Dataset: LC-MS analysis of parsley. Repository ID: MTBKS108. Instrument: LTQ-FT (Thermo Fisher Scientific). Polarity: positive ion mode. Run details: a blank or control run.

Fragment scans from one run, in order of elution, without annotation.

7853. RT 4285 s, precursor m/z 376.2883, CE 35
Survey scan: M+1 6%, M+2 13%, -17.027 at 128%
strong (>30%): 270.2475 335.0073 341.2241 358.1182 358.8137
medium (5-30%): 241.2559 288.9571 292.2559 327.3503 330.0473 332.3135 340.1823 355.6813 359.4315

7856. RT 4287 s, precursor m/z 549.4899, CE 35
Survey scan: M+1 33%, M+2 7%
strong (>30%): 283.2911 311.3101 413.1180 503.2496 521.6078 531.0375 532.1431
medium (5-30%): 235.0222 309.3281 313.2864 381.2600 385.2231 513.3962 520.5207

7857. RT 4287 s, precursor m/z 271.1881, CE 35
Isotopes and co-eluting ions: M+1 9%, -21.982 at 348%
strong (>30%): 253.2382
medium (5-30%): 171.1495 225.1517 235.2512
weak (<5%): 76.8800 94.8902 143.0880 157.0150 197.2202 209.2463 211.1352 230.0780 259.2298

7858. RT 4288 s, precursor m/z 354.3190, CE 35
strong (>30%): 313.2974 326.3924 331.1068
medium (5-30%): 295.2566 336.3607

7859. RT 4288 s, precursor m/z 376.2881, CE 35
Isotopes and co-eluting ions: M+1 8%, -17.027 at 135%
strong (>30%): 335.2332 341.2453 358.2218 359.3050 366.7452
medium (5-30%): 234.2069 271.1561 272.3415 296.3482 300.1603 316.3207 327.1323 333.1627 353.9151

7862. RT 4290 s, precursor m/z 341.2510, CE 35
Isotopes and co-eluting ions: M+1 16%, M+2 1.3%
strong (>30%): 323.3920
weak (<5%): 121.0852 247.2625 322.7285

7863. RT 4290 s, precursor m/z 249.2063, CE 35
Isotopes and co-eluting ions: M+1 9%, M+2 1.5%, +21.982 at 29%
strong (>30%): 114.9621 116.9762 172.9295 175.0754
medium (5-30%): 100.8575 132.9827 207.0434 231.1105
weak (<5%): 159.0440 191.2318 193.0533

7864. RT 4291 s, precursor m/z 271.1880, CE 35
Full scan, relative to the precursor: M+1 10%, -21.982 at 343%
strong (>30%): 253.1621
medium (5-30%): 142.9209 197.1623 225.1137 230.0300 235.1702
weak (<5%): 137.1660 155.0124 157.0978 170.8801 229.1857 256.0168

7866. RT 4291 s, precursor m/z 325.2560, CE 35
strong (>30%): 268.1641 269.2347
medium (5-30%): 247.1700 307.2222

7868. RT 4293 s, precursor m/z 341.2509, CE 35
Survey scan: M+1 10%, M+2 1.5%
strong (>30%): 323.3468
medium (5-30%): 247.1766
weak (<5%): 109.0168 121.0331 134.9847 305.2313

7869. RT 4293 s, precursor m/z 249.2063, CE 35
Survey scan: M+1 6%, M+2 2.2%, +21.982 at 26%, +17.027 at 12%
strong (>30%): 114.9081 116.9551 172.9876 175.0291
medium (5-30%): 100.9112 231.0880
weak (<5%): 132.9335 159.1557 193.0637 207.9646

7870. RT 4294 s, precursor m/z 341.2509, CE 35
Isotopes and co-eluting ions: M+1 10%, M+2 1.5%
strong (>30%): 325.3277
weak (<5%): 307.3542

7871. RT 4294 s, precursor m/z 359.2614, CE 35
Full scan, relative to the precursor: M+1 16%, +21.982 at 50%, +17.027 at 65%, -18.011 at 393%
strong (>30%): 251.2874 275.8721 323.2923
medium (5-30%): 173.1083 180.9283 201.1444 246.2826 271.2943 299.2029 306.2790 312.8207 315.7997 317.6695 331.1653

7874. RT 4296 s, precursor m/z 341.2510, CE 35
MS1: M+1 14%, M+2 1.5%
strong (>30%): 323.2490
weak (<5%): 135.1040 247.2407

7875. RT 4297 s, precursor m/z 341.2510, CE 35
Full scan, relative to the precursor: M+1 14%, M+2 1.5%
strong (>30%): 325.2735
weak (<5%): 307.3111

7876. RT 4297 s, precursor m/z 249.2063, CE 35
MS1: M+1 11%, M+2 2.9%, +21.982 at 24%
strong (>30%): 114.9450 116.9778 173.0669 174.9641
medium (5-30%): 100.9204 132.8892 231.0151

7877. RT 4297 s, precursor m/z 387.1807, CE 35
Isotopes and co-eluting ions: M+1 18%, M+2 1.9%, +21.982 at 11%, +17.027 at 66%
strong (>30%): 118.9814 127.0224 134.9791 263.1215 281.1125 369.2631
medium (5-30%): 144.9958 223.1953 265.2235 324.3230 340.3391 341.1778 350.6674 368.4024

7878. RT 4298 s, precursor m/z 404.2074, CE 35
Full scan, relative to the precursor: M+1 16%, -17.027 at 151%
strong (>30%): 387.0991
medium (5-30%): 337.3751 341.3943 355.3046 385.7747
weak (<5%): 354.6697 358.1782 359.0661

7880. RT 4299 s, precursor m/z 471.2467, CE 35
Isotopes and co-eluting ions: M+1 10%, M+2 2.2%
strong (>30%): 217.9816 430.2694
medium (5-30%): 176.9704 429.6521 447.3500 447.9622 453.4485
weak (<5%): 384.3857 425.2948 452.4326

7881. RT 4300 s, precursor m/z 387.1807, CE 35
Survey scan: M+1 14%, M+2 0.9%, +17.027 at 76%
strong (>30%): 126.9790 263.1003 265.2162 281.0685 369.4562
medium (5-30%): 118.9932 136.9874 145.0519 203.0539 233.0823 245.0966 341.1263 351.4274 368.7326

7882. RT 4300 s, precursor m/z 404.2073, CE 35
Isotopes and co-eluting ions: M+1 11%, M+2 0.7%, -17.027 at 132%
strong (>30%): 387.0907
medium (5-30%): 355.1989

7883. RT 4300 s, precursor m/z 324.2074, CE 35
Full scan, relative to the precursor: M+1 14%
strong (>30%): 268.2267
weak (<5%): 212.0996

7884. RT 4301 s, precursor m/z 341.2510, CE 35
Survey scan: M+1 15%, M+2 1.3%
strong (>30%): 325.2895
weak (<5%): 307.3597

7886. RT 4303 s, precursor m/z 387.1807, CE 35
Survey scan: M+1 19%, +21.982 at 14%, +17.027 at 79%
strong (>30%): 126.9737 263.0844 265.1821 281.1348
medium (5-30%): 119.0229 135.0381 137.0055 144.9833 203.0724 223.2313 233.0681 245.0988 324.3953 369.2997

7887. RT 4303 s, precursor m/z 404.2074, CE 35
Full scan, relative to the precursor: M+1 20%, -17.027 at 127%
strong (>30%): 387.1782
medium (5-30%): 341.3499 355.2768

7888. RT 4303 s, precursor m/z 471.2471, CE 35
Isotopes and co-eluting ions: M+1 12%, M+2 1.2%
strong (>30%): 218.0014 430.1382
medium (5-30%): 176.8334 425.1699 447.7865 453.3339
weak (<5%): 247.9785 384.3783 415.3845

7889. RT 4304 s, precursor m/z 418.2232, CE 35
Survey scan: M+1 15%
strong (>30%): 387.1554
medium (5-30%): 281.1098 369.1776
weak (<5%): 266.9982 399.3911

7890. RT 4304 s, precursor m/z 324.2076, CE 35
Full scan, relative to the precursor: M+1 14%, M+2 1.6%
strong (>30%): 268.1506

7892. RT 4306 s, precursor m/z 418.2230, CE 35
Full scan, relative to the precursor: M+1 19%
strong (>30%): 387.0954
medium (5-30%): 281.1738 369.2335
weak (<5%): 267.0738

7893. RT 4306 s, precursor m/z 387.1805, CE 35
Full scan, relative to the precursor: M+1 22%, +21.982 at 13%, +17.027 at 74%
strong (>30%): 118.9404 126.9512 263.0996 281.0557 282.0927 370.3612
medium (5-30%): 127.9865 144.9870 233.0794 234.1707 264.0904 265.1924 266.2410 369.4190
